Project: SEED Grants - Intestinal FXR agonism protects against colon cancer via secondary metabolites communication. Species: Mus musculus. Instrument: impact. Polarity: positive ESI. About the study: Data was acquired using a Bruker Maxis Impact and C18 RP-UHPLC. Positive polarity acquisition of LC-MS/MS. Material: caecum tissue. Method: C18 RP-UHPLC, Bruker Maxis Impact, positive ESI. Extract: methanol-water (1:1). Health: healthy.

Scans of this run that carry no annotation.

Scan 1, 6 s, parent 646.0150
small peaks, 0-15%: 473.129 444.915 389.868 337.103 314.973 249.090. big peaks, 50-100%: 644.009.

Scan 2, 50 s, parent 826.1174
small peaks, 0-15%: 624.032 623.032 205.096 189.072 146.058. mid-size peaks, 15-50%: 188.070. big peaks, 50-100%: 622.029.

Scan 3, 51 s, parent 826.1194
small peaks, 0-15%: 623.032 205.097 189.073 146.060. mid-size peaks, 15-50%: 188.070. big peaks, 50-100%: 622.028.

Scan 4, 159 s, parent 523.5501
small peaks, 0-15%: 487.141 486.748 486.241 484.690 482.146 457.737 457.224 456.721 415.145 411.170 361.206 311.136 282.141 275.072 181.098 165.056 147.099 140.082 135.041. mid-size peaks, 15-50%: 348.070. big peaks, 50-100%: 164.056 136.061.

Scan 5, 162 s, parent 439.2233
small peaks, 0-15%: 423.215 422.204 407.199 406.188 393.213 348.193 347.188 303.173 296.126 284.120 275.139 254.119 238.121 231.135 186.091 162.096 116.069. mid-size peaks, 15-50%: 421.214 362.196 241.134. big peaks, 50-100%: 361.191 180.102.

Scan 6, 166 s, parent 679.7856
small peaks, 0-15%: 666.305 639.260 637.764 637.259 624.307 623.024 622.096 520.789 456.712 433.095 388.029 378.146 373.111 243.091 151.081 99.043. mid-size peaks, 15-50%: 377.147 362.082 359.076. big peaks, 50-100%: 622.029 399.128 150.076.

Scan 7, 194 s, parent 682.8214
small peaks, 0-15%: 413.975 412.149 402.166 398.121 367.121 311.171 258.109 244.094 231.065 200.098 101.070. mid-size peaks, 15-50%: 623.031 494.232 430.151 385.132 384.153 359.117 288.086 258.144 240.133 129.106. big peaks, 50-100%: 622.031.

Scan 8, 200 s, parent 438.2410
small peaks, 0-15%: 350.227 295.158 277.153 275.167 274.189 244.139 231.141 218.113 214.107 148.051 147.111 133.038 129.138 128.072 123.082 110.085 95.064 84.068. mid-size peaks, 15-50%: 292.198 136.079. big peaks, 50-100%: 204.103 147.045.

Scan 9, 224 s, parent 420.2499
small peaks, 0-15%: 375.253 303.176 294.158 235.149 231.145 192.103 180.103 169.105 167.020 134.095 126.090 114.060. mid-size peaks, 15-50%: 296.166 277.154 250.162 150.090 108.084. big peaks, 50-100%: 420.250 295.165 249.158 194.106 168.101.

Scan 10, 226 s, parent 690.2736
small peaks, 0-15%: 545.255 325.118 272.141 212.094 181.058. mid-size peaks, 15-50%: 690.273 510.218 379.118 342.147 318.144 292.173 275.146 255.092 226.099 213.067 211.085 195.149 185.071 183.095 159.091 118.032. big peaks, 50-100%: 254.092.

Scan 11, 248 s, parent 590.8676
small peaks, 0-15%: 589.357 588.318 476.149 469.272 467.242 444.747 436.195 369.070 345.178 341.144 269.197 255.099 241.135 221.131 214.102 211.111 201.135 134.021 130.083. mid-size peaks, 15-50%: 468.249. big peaks, 50-100%: 344.173 343.167.

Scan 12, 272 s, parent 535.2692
small peaks, 0-15%: 533.329 480.311 412.202 409.177 391.206 291.128 237.132 215.153 205.044 159.080 147.114 136.078 132.100 129.052 120.046 118.086 113.117 94.066. mid-size peaks, 15-50%: 535.273 411.192 293.127. big peaks, 50-100%: 410.183.

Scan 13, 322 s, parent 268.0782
small peaks, 0-15%: 245.999 233.044 213.062 199.144 192.026 191.034 173.030 167.030 157.051 152.009 150.016 146.061 144.044 129.065 119.049 115.036 105.074 103.052 91.059. mid-size peaks, 15-50%: 268.077 163.022. big peaks, 50-100%: 190.032.

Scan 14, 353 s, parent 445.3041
small peaks, 0-15%: 443.289 442.366 378.305 369.198 364.283 285.097 253.177 247.084 244.186 235.104 211.143 175.155 159.123 152.004 149.132 135.113 134.101 133.100 120.087 86.095. mid-size peaks, 15-50%: 273.099. big peaks, 50-100%: 445.305.

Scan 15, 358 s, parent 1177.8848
small peaks, 0-15%: 786.597 785.592 376.291 375.288 359.288 339.268. mid-size peaks, 15-50%: 358.282. big peaks, 50-100%: 357.278.

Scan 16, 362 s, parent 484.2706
small peaks, 0-15%: 469.247 210.127 198.121 196.111. mid-size peaks, 15-50%: 212.138. big peaks, 50-100%: 484.270 211.133 197.117.

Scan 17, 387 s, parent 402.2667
small peaks, 0-15%: 400.343 384.328 340.271 339.270 337.190 298.303 293.264 292.266 275.244 262.246 217.076 166.054 163.012 155.016 149.028 148.964 136.100 115.966 113.073. mid-size peaks, 15-50%: 338.270. big peaks, 50-100%: 297.297 296.294.

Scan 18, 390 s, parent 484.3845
mid-size peaks, 15-50%: 339.181 321.857 281.785 258.104 244.205 229.221 215.185 201.969 195.113 194.128 192.068 159.120 116.075 95.073. big peaks, 50-100%: 482.322 481.326 336.151 197.120 177.109 140.068 131.055 130.061.

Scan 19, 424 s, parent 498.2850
small peaks, 0-15%: 483.261 210.127 198.121 196.111. mid-size peaks, 15-50%: 498.284 212.137 197.118. big peaks, 50-100%: 211.133.

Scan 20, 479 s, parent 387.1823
mid-size peaks, 15-50%: 217.051 215.027 199.023 191.004 185.010 183.027 182.993 181.015 177.020 174.989 173.014 170.992 169.019 167.000 158.994 153.989 149.009 148.995 142.979 130.999. big peaks, 50-100%: 189.004 140.983.

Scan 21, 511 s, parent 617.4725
mid-size peaks, 15-50%: 558.006 477.988 476.007 455.986 415.972 393.967 331.953 319.155 311.947 301.219 225.990 217.023 178.916 166.077 159.011 142.012 132.993 94.038. big peaks, 50-100%: 617.464 540.008 321.236 319.223.

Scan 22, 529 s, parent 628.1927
small peaks, 0-15%: 374.079 341.018 301.058 300.062 297.081 287.006 286.009 281.049 266.999 224.062 167.055. mid-size peaks, 15-50%: 373.083 371.101 359.028 357.067 356.069 303.021 285.010. big peaks, 50-100%: 355.069 299.062 225.042 223.063.

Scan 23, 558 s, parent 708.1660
small peaks, 0-15%: 705.672 567.523 481.287 420.732 374.087 361.021 360.023 356.072 355.075 301.089 301.056 287.006 284.811 266.995 225.065 224.064 223.067 191.178 167.064. mid-size peaks, 15-50%: 357.068 299.061. big peaks, 50-100%: 708.169.

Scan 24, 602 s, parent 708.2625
small peaks, 0-15%: 708.262 688.268 687.238 686.247 685.250 671.222 670.232 668.734 667.749 653.200 652.206 651.208 611.155 433.123 383.083 333.064 317.035 315.061 284.818. mid-size peaks, 15-50%: 669.233 668.238. big peaks, 50-100%: 667.237.

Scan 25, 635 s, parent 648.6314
small peaks, 0-15%: 631.611 630.612 532.010 448.714 423.181 410.770 310.164 309.166 285.808 284.822 284.288 283.280 281.961 252.269 219.119 217.081 158.081 157.003 148.052. mid-size peaks, 15-50%: 282.278 265.272. big peaks, 50-100%: 264.268.

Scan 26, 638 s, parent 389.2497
small peaks, 0-15%: 246.110 225.079 190.898 183.064 182.895 169.103 82.946. mid-size peaks, 15-50%: 387.264 387.239. big peaks, 50-100%: 389.252.

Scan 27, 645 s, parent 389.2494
small peaks, 0-15%: 387.270 274.112 262.116 239.124 198.860 197.976 191.032 184.887 183.074 176.063 162.054 158.052 150.996. mid-size peaks, 15-50%: 387.230. big peaks, 50-100%: 389.251.

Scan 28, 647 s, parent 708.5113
small peaks, 0-15%: 706.805 706.515 682.466 609.397 553.341 551.403 497.279 440.214 439.196 408.802 383.133 335.183 318.773 115.965. mid-size peaks, 15-50%: 664.453 663.448 608.391 552.332 496.271. big peaks, 50-100%: 607.389 551.328 495.265.

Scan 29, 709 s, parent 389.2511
small peaks, 0-15%: 387.194 371.177 329.169 215.048 186.902 184.897 120.984 103.012. mid-size peaks, 15-50%: 387.235. big peaks, 50-100%: 389.251.

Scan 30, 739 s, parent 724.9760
small peaks, 0-15%: 724.971 714.957 713.952 712.955 711.956 704.968 685.944 684.955 681.952 665.953 663.945 661.963 637.943 622.025 619.945 617.942 602.020 582.020. mid-size peaks, 15-50%: 703.959 702.965 683.952. big peaks, 50-100%: 701.960.

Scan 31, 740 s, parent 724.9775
small peaks, 0-15%: 713.955 712.967 704.965 685.952 684.951 681.957 663.949 661.948 639.946 637.945 605.064 603.030 602.020 582.013 562.009 560.994 110.069. mid-size peaks, 15-50%: 711.955 703.959 702.957 683.958. big peaks, 50-100%: 701.960.

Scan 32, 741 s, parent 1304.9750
small peaks, 0-15%: 713.959 711.959 704.963 702.963 685.950 684.955. mid-size peaks, 15-50%: 1304.971 703.958 683.950. big peaks, 50-100%: 701.961.

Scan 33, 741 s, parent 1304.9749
small peaks, 0-15%: 713.947 711.960 704.967 685.944 684.982 681.950 602.021. mid-size peaks, 15-50%: 1304.972 703.960 702.964 683.951. big peaks, 50-100%: 701.962.
